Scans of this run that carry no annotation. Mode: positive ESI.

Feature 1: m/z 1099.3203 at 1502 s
moz 658.774 | i 1.000
moz 781.895 | i 0.695
moz 1041.056 | i 0.625
moz 880.796 | i 0.613
moz 1082.322 | i 0.468
moz 400.041 | i 0.416
moz 805.542 | i 0.411
moz 1056.889 | i 0.407
moz 789.801 | i 0.391
moz 1036.627 | i 0.380
moz 1010.898 | i 0.337
moz 769.471 | i 0.317
moz 746.355 | i 0.300
moz 881.945 | i 0.289

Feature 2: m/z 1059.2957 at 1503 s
moz 149.045 | i 1.000
moz 221.085 | i 0.897
moz 357.068 | i 0.677
moz 283.048 | i 0.675
moz 281.051 | i 0.615
moz 355.071 | i 0.514
moz 343.016 | i 0.502
moz 299.063 | i 0.501
moz 356.071 | i 0.467
moz 358.068 | i 0.465
moz 225.044 | i 0.458
moz 223.081 | i 0.436
moz 151.042 | i 0.432
moz 361.027 | i 0.393

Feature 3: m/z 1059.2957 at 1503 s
moz 357.049 | i 1.000
moz 355.974 | i 0.712
moz 354.991 | i 0.683
moz 358.080 | i 0.505
moz 431.030 | i 0.413
moz 358.945 | i 0.377
moz 505.125 | i 0.375
moz 506.042 | i 0.373
moz 280.973 | i 0.359
moz 282.969 | i 0.352
moz 432.086 | i 0.267
moz 430.075 | i 0.250
moz 429.048 | i 0.242
moz 504.035 | i 0.240

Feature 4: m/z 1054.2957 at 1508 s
moz 355.070 | i 1.000
moz 281.051 | i 0.852
moz 221.085 | i 0.770
moz 149.045 | i 0.626
moz 299.062 | i 0.572
moz 341.018 | i 0.567
moz 225.043 | i 0.495
moz 359.029 | i 0.467
moz 285.010 | i 0.331
moz 415.038 | i 0.318
moz 239.095 | i 0.255
moz 147.066 | i 0.174
moz 400.987 | i 0.153
moz 266.999 | i 0.150

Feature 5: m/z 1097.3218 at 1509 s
moz 1080.024 | i 1.000
moz 1078.965 | i 0.712
moz 1076.852 | i 0.532
moz 789.735 | i 0.480
moz 1038.867 | i 0.438
moz 1080.857 | i 0.403
moz 1060.852 | i 0.381
moz 1077.998 | i 0.348
moz 1037.881 | i 0.346
moz 1075.134 | i 0.329
moz 615.481 | i 0.321
moz 1075.827 | i 0.289
moz 788.513 | i 0.255
moz 790.934 | i 0.254

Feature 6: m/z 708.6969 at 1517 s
moz 650.533 | i 1.000
moz 632.555 | i 0.971
moz 690.449 | i 0.267
moz 691.571 | i 0.183
moz 411.414 | i 0.119
moz 409.299 | i 0.114
moz 673.456 | i 0.083
moz 549.364 | i 0.069
moz 672.583 | i 0.066
moz 575.560 | i 0.060
moz 603.644 | i 0.053
moz 662.374 | i 0.044
moz 391.292 | i 0.038
moz 652.418 | i 0.037

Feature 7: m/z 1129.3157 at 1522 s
moz 221.085 | i 1.000
moz 149.045 | i 0.898
moz 281.051 | i 0.854
moz 355.070 | i 0.784
moz 341.018 | i 0.752
moz 225.043 | i 0.732
moz 299.062 | i 0.639
moz 359.029 | i 0.543
moz 285.010 | i 0.470
moz 239.095 | i 0.347
moz 342.019 | i 0.292
moz 356.071 | i 0.292
moz 357.068 | i 0.262
moz 282.052 | i 0.252

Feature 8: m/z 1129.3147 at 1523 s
moz 221.084 | i 1.000
moz 355.070 | i 0.959
moz 281.051 | i 0.899
moz 149.045 | i 0.750
moz 341.018 | i 0.737
moz 225.043 | i 0.665
moz 359.029 | i 0.620
moz 299.062 | i 0.584
moz 285.010 | i 0.506
moz 342.018 | i 0.313
moz 356.070 | i 0.305
moz 415.038 | i 0.294
moz 360.030 | i 0.292
moz 239.095 | i 0.284

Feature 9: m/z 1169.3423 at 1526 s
moz 1151.922 | i 1.000
moz 1150.995 | i 0.830
moz 1126.858 | i 0.764
moz 1108.637 | i 0.430
moz 807.201 | i 0.263
moz 1084.963 | i 0.257
moz 1051.019 | i 0.245
moz 1118.858 | i 0.196
moz 1052.937 | i 0.186
moz 1112.790 | i 0.177
moz 1121.034 | i 0.153
moz 1055.027 | i 0.150
moz 760.711 | i 0.149
moz 757.811 | i 0.146

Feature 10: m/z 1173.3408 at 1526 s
moz 1000.617 | i 1.000
moz 1112.980 | i 0.950
moz 922.745 | i 0.848
moz 921.611 | i 0.764
moz 920.576 | i 0.540
moz 1156.581 | i 0.537
moz 1099.039 | i 0.526
moz 859.760 | i 0.463
moz 1155.013 | i 0.430
moz 838.591 | i 0.385
moz 1155.851 | i 0.357
moz 919.697 | i 0.346
moz 525.358 | i 0.304
moz 449.485 | i 0.111

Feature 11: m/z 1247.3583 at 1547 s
moz 1194.847 | i 1.000
moz 1053.090 | i 0.807
moz 1231.253 | i 0.784
moz 1230.194 | i 0.782
moz 1081.517 | i 0.654
moz 961.048 | i 0.585
moz 1159.719 | i 0.582
moz 881.688 | i 0.518
moz 1187.057 | i 0.514
moz 872.968 | i 0.470
moz 1213.985 | i 0.397
moz 1049.170 | i 0.371
moz 1146.360 | i 0.342
moz 1210.967 | i 0.301

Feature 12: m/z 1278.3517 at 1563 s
moz 354.973 | i 1.000
moz 428.958 | i 0.774
moz 502.929 | i 0.440
moz 340.958 | i 0.414
moz 355.969 | i 0.411
moz 281.018 | i 0.371
moz 429.987 | i 0.323
moz 357.060 | i 0.289
moz 431.030 | i 0.286
moz 503.975 | i 0.255
moz 505.081 | i 0.211
moz 324.894 | i 0.208
moz 281.985 | i 0.174
moz 326.956 | i 0.128

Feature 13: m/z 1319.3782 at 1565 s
moz 1302.067 | i 1.000
moz 1282.918 | i 0.992
moz 1299.968 | i 0.826
moz 1277.974 | i 0.662
moz 970.830 | i 0.653
moz 1301.301 | i 0.597
moz 821.863 | i 0.390
moz 763.216 | i 0.358
moz 1127.719 | i 0.246
moz 1261.087 | i 0.217
moz 1109.010 | i 0.215
moz 1007.100 | i 0.184
moz 1256.417 | i 0.154

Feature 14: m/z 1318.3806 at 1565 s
moz 1301.120 | i 1.000
moz 1268.657 | i 0.783
moz 1027.831 | i 0.673
moz 1228.906 | i 0.637
moz 1227.951 | i 0.553
moz 677.565 | i 0.538
moz 1184.980 | i 0.482
moz 341.058 | i 0.447
moz 459.877 | i 0.407
moz 1262.120 | i 0.355
moz 1233.531 | i 0.297
moz 1258.352 | i 0.293
moz 595.343 | i 0.289
moz 1285.027 | i 0.189

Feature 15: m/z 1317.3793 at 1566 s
moz 1299.085 | i 1.000
moz 1026.805 | i 0.376
moz 1300.162 | i 0.357
moz 467.307 | i 0.306
moz 1116.980 | i 0.257
moz 1091.880 | i 0.212
moz 1257.849 | i 0.190
moz 1227.062 | i 0.188
moz 928.564 | i 0.184
moz 735.668 | i 0.167
moz 795.704 | i 0.156
moz 1271.965 | i 0.153
moz 1175.974 | i 0.150
moz 1138.837 | i 0.148

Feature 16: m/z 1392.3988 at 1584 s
moz 1356.741 | i 1.000
moz 1374.387 | i 0.594
moz 1326.875 | i 0.588
moz 1033.084 | i 0.546
moz 949.906 | i 0.496
moz 909.751 | i 0.480
moz 1350.275 | i 0.476
moz 1125.936 | i 0.458
moz 1375.098 | i 0.433
moz 897.415 | i 0.429
moz 860.373 | i 0.419
moz 1196.183 | i 0.313
moz 1224.598 | i 0.198
moz 1223.098 | i 0.192

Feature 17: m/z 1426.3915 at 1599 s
moz 429.026 | i 1.000
moz 355.052 | i 0.828
moz 340.978 | i 0.528
moz 430.120 | i 0.481
moz 324.986 | i 0.344
moz 431.048 | i 0.316
moz 503.096 | i 0.313
moz 356.147 | i 0.277
moz 505.071 | i 0.175
moz 504.255 | i 0.168
moz 357.036 | i 0.164
moz 415.089 | i 0.146
moz 326.987 | i 0.133
moz 341.898 | i 0.100

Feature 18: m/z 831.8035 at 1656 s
moz 572.564 | i 1.000
moz 571.596 | i 0.832
moz 524.513 | i 0.342
moz 525.491 | i 0.324
moz 570.586 | i 0.233
moz 575.500 | i 0.153
moz 523.485 | i 0.106
moz 549.498 | i 0.085
moz 814.870 | i 0.083
moz 577.551 | i 0.052
moz 603.524 | i 0.051
moz 813.818 | i 0.034

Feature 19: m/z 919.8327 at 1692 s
moz 901.881 | i 1.000
moz 619.548 | i 0.497
moz 637.339 | i 0.469
moz 603.437 | i 0.389
moz 621.767 | i 0.214
moz 615.694 | i 0.193
moz 620.388 | i 0.187
moz 605.722 | i 0.172
moz 639.462 | i 0.169
moz 550.337 | i 0.166
moz 577.413 | i 0.148
moz 636.717 | i 0.140
moz 649.717 | i 0.121
moz 663.602 | i 0.120

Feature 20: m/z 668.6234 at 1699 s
moz 370.286 | i 1.000
moz 371.382 | i 0.652
moz 369.323 | i 0.399
moz 651.632 | i 0.076

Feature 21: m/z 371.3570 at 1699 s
moz 244.241 | i 1.000
moz 260.284 | i 0.629
moz 258.265 | i 0.523
moz 274.333 | i 0.484
moz 288.290 | i 0.480
moz 259.273 | i 0.476
moz 216.212 | i 0.443
moz 243.201 | i 0.425
moz 234.236 | i 0.365
moz 162.143 | i 0.335
moz 161.102 | i 0.333
moz 147.034 | i 0.331
moz 245.270 | i 0.324
moz 230.190 | i 0.320

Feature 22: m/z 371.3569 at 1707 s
moz 244.165 | i 1.000
moz 260.179 | i 0.662
moz 258.162 | i 0.635
moz 288.213 | i 0.627
moz 259.181 | i 0.546
moz 245.131 | i 0.525
moz 216.097 | i 0.520
moz 162.054 | i 0.508
moz 274.198 | i 0.499
moz 204.101 | i 0.461
moz 234.166 | i 0.458
moz 136.047 | i 0.433
moz 243.091 | i 0.433
moz 190.108 | i 0.416

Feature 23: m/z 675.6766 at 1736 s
moz 306.260 | i 1.000
moz 369.378 | i 0.643
moz 305.242 | i 0.627
moz 307.374 | i 0.340
moz 657.645 | i 0.125
moz 370.659 | i 0.052
moz 257.292 | i 0.033
moz 259.284 | i 0.032
moz 545.384 | i 0.030
moz 299.339 | i 0.027
moz 293.181 | i 0.023

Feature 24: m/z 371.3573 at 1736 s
moz 244.233 | i 1.000
moz 258.258 | i 0.708
moz 260.254 | i 0.677
moz 288.315 | i 0.612
moz 243.248 | i 0.510
moz 216.185 | i 0.506
moz 274.299 | i 0.502
moz 135.088 | i 0.396
moz 259.258 | i 0.396
moz 162.111 | i 0.395
moz 147.115 | i 0.393
moz 204.150 | i 0.376
moz 234.241 | i 0.365
moz 230.211 | i 0.351

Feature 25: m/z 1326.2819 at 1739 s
moz 1309.068 | i 1.000
moz 1098.871 | i 0.722
moz 1314.058 | i 0.699
moz 1129.628 | i 0.695
moz 1269.968 | i 0.614
moz 1141.202 | i 0.568
moz 1262.946 | i 0.517
moz 925.029 | i 0.476
moz 597.255 | i 0.399
moz 1230.050 | i 0.384
moz 1260.888 | i 0.335
moz 1248.408 | i 0.328
moz 675.717 | i 0.288
moz 1054.169 | i 0.286

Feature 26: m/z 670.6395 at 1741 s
moz 303.292 | i 1.000
moz 370.404 | i 0.701
moz 371.448 | i 0.510
moz 369.395 | i 0.265
moz 652.830 | i 0.110
moz 259.070 | i 0.086
moz 653.610 | i 0.064
moz 482.398 | i 0.063
moz 651.812 | i 0.058
moz 612.286 | i 0.058
moz 397.280 | i 0.048
moz 594.552 | i 0.042
moz 555.339 | i 0.041
moz 313.276 | i 0.041

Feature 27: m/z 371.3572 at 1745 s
moz 244.130 | i 1.000
moz 260.177 | i 0.734
moz 258.159 | i 0.647
moz 259.146 | i 0.520
moz 162.048 | i 0.519
moz 216.130 | i 0.515
moz 288.173 | i 0.498
moz 234.157 | i 0.491
moz 245.126 | i 0.468
moz 204.105 | i 0.453
moz 274.202 | i 0.446
moz 161.050 | i 0.416
moz 243.169 | i 0.403
moz 190.087 | i 0.373

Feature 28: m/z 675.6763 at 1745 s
moz 306.206 | i 1.000
moz 305.199 | i 0.724
moz 307.304 | i 0.417
moz 369.413 | i 0.078
moz 657.503 | i 0.049
moz 371.352 | i 0.029
moz 524.234 | i 0.020

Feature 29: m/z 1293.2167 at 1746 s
moz 1041.775 | i 1.000
moz 1039.700 | i 0.548
moz 1275.327 | i 0.343
moz 1097.717 | i 0.250
moz 1224.103 | i 0.236
moz 1237.842 | i 0.232
moz 1219.170 | i 0.218
moz 1250.001 | i 0.183
moz 495.229 | i 0.164
moz 1059.647 | i 0.160
moz 787.460 | i 0.133
moz 1202.941 | i 0.132
moz 1151.803 | i 0.126
moz 1081.748 | i 0.126

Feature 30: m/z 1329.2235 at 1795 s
moz 675.624 | i 1.000
moz 676.646 | i 0.916
moz 1312.056 | i 0.137
moz 1311.112 | i 0.123
moz 1192.997 | i 0.119
moz 1270.960 | i 0.081
moz 1268.634 | i 0.075
moz 1282.478 | i 0.073
moz 1305.809 | i 0.058
moz 307.253 | i 0.055
moz 358.170 | i 0.042
moz 1029.895 | i 0.042
moz 1320.856 | i 0.042
moz 438.227 | i 0.040

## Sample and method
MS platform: LTQ Velos ETD
Method: LC-MS/MS lipidomics positive mode
Run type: pooled QC
Project: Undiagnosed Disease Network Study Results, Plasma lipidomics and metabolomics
